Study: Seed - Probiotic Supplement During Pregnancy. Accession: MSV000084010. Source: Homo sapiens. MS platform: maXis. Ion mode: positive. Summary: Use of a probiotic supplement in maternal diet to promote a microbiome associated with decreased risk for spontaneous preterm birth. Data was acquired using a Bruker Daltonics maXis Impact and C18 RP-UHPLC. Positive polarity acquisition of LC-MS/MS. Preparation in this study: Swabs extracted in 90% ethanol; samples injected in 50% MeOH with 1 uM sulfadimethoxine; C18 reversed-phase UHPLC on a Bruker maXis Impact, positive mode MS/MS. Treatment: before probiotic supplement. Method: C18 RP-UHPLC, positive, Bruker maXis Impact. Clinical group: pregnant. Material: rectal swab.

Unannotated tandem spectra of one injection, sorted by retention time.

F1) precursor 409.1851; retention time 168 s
391.197 <19>
407.185 <4>
409.185 <100>

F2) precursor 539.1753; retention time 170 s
261.112 <2>
337.109 <6>
419.227 <14>
420.222 <2>
459.222 <2>
539.176 <100>

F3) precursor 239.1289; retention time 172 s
83.038 <5>
105.035 <14>
111.032 <8>
126.057 <100>
127.060 <5>

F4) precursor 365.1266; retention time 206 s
105.037 <4>
129.054 <4>
137.062 <28>
138.065 <7>
151.079 <4>
163.080 <4>
179.001 <4>
197.018 <9>
277.071 <9>
349.205 <4>
365.124 <100>

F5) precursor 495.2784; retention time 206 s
105.034 <4>
159.080 <5>
160.993 <11>
179.003 <11>
181.049 <3>
185.056 <4>
197.012 <12>
215.023 <3>
219.102 <15>
220.106 <3>
247.089 <5>
251.127 <4>
267.156 <40>
268.160 <9>
283.125 <14>
301.131 <17>
311.116 <3>
327.053 <4>
329.132 <17>
330.130 <6>
495.279 <100>

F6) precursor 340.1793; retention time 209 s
105.035 <57>
163.075 <100>
223.090 <27>
267.161 <45>
340.182 <82>

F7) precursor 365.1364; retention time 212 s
133.102 <23>
149.062 <20>
205.016 <18>
211.093 <17>
227.061 <27>
245.073 <38>
349.203 <17>
362.192 <29>
362.699 <28>
365.136 <100>

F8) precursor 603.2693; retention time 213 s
227.060 <34>
228.064 <4>
245.071 <41>
246.075 <4>
263.081 <32>
264.085 <4>
415.164 <100>
416.168 <21>
417.169 <4>
433.174 <3>

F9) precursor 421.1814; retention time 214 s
125.097 <4>
167.073 <9>
173.061 <8>
187.077 <3>
205.085 <3>
215.068 <5>
217.086 <3>
223.094 <3>
231.054 <4>
231.082 <4>
233.077 <100>
234.082 <13>
235.091 <3>
235.135 <3>
249.095 <5>
251.087 <9>
337.157 <4>
355.169 <5>
365.160 <4>
383.164 <25>
384.167 <4>
401.179 <3>

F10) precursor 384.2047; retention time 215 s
89.062 <2>
111.041 <2>
145.019 <2>
177.113 <3>
196.085 <1>
209.049 <2>
227.059 <3>
245.070 <2>
263.073 <1>
277.096 <2>
321.119 <2>
347.180 <1>
381.194 <1>
381.697 <3>
382.200 <1>
384.204 <100>

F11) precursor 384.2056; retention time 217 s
105.035 <18>
149.061 <10>
181.049 <10>
313.208 <10>
384.206 <100>

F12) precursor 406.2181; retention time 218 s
89.061 <1>
133.086 <2>
145.017 <1>
234.092 <1>
251.083 <1>
277.098 <1>
381.699 <1>
391.210 <1>
403.208 <1>
403.709 <4>
404.214 <2>
406.218 <100>

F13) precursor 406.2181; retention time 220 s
227.108 <4>
233.074 <4>
277.100 <5>
406.219 <100>

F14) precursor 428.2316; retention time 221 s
89.063 <1>
133.087 <1>
174.073 <1>
177.111 <1>
183.085 <1>
189.044 <1>
196.087 <1>
207.059 <1>
233.078 <1>
277.101 <1>
312.098 <1>
382.696 <1>
425.225 <3>
425.720 <3>
426.223 <1>
426.722 <1>
428.230 <100>

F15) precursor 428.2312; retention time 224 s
105.035 <42>
133.087 <14>
149.059 <14>
160.992 <17>
207.053 <21>
215.024 <6>
217.081 <22>
229.046 <6>
230.071 <100>
232.078 <7>
233.078 <25>
249.041 <14>
267.058 <18>
271.092 <5>
355.110 <9>
371.086 <8>
428.231 <23>

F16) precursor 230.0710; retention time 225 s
77.040 <10>
95.052 <4>
100.993 <6>
105.035 <96>
106.039 <6>
117.002 <8>
119.004 <3>
145.019 <8>
147.985 <12>
149.061 <35>
150.065 <2>
160.992 <100>
161.996 <6>
163.029 <5>
165.996 <10>
179.003 <79>
180.007 <5>
184.006 <5>
197.013 <62>
198.017 <4>
215.024 <27>
216.029 <2>

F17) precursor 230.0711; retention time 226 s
77.041 <12>
100.992 <5>
105.035 <100>
106.038 <6>
117.003 <7>
119.002 <4>
145.018 <9>
147.984 <8>
149.061 <33>
150.064 <3>
160.993 <94>
161.996 <6>
163.028 <6>
165.994 <10>
179.003 <77>
180.005 <6>
184.007 <5>
197.014 <52>
198.015 <3>
201.006 <3>
215.024 <25>
216.028 <3>

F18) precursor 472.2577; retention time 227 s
89.061 <1>
133.087 <3>
144.078 <1>
149.062 <1>
177.115 <1>
179.004 <1>
233.079 <4>
234.082 <1>
261.110 <9>
262.115 <1>
263.126 <4>
265.138 <1>
267.057 <1>
277.096 <1>
447.239 <1>
447.733 <1>
469.250 <4>
469.751 <2>
470.255 <1>
472.257 <100>

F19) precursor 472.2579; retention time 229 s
89.062 <4>
133.087 <6>
149.062 <4>
233.078 <22>
234.082 <5>
249.047 <3>
261.111 <63>
262.116 <8>
263.127 <18>
264.126 <7>
265.017 <3>
265.140 <11>
267.122 <4>
321.116 <3>
469.244 <6>
472.257 <100>

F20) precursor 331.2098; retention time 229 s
105.035 <5>
147.117 <3>
149.060 <5>
179.001 <3>
329.195 <15>
331.210 <100>

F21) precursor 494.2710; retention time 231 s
89.062 <2>
133.088 <2>
149.060 <1>
160.992 <1>
177.114 <1>
221.139 <1>
233.078 <2>
252.164 <1>
267.055 <1>
267.164 <1>
269.043 <1>
281.134 <1>
285.073 <1>
491.259 <3>
491.764 <2>
492.268 <1>
494.271 <100>

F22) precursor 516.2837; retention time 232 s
89.061 <1>
233.076 <1>
277.107 <1>
305.137 <2>
513.275 <2>
513.776 <2>
514.279 <1>
516.283 <100>

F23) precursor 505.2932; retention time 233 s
89.061 <90>
90.065 <8>
131.072 <8>
133.087 <100>
134.091 <9>
144.078 <32>
166.092 <15>
177.113 <45>
178.118 <8>
188.106 <8>
199.096 <7>
221.140 <12>
233.080 <8>
267.056 <6>
277.109 <7>
287.143 <7>
295.041 <7>
295.154 <13>
305.155 <8>
391.199 <8>
435.223 <11>
463.247 <8>

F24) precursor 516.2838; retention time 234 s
89.061 <25>
90.064 <3>
102.071 <8>
124.082 <13>
127.042 <3>
133.087 <25>
135.117 <7>
145.049 <3>
146.095 <9>
175.150 <8>
177.112 <11>
193.158 <12>
211.171 <11>
233.082 <5>
303.120 <4>
305.136 <20>
307.158 <3>
333.064 <15>
334.063 <4>
353.136 <5>
355.047 <3>
516.285 <100>

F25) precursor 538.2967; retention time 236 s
89.061 <1>
177.115 <1>
179.003 <1>
249.046 <1>
267.052 <1>
277.104 <6>
278.111 <1>
325.124 <2>
333.073 <1>
535.294 <1>
535.785 <2>
536.295 <1>
538.296 <100>

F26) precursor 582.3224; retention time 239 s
133.087 <1>
579.312 <1>
579.816 <1>
580.314 <1>
582.322 <100>

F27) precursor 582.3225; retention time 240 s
89.061 <2>
124.082 <2>
133.088 <5>
144.081 <1>
146.092 <1>
155.102 <1>
175.100 <1>
177.113 <3>
233.079 <1>
237.111 <2>
267.163 <1>
337.109 <2>
365.138 <3>
365.198 <1>
371.112 <1>
579.312 <2>
579.818 <1>
582.321 <100>

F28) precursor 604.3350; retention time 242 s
89.060 <1>
133.087 <1>
177.115 <2>
217.081 <1>
247.088 <1>
365.140 <1>
391.211 <1>
435.215 <1>
601.323 <2>
602.330 <1>
604.335 <100>

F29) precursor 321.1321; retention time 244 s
160.991 <2>
305.178 <3>
319.153 <2>
321.131 <100>

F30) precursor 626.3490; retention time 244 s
133.087 <4>
177.113 <2>
394.977 <2>
475.994 <3>
476.998 <2>
478.991 <3>
540.005 <3>
541.012 <12>
542.005 <3>
559.022 <4>
622.031 <3>
623.032 <100>
624.033 <27>
626.348 <48>
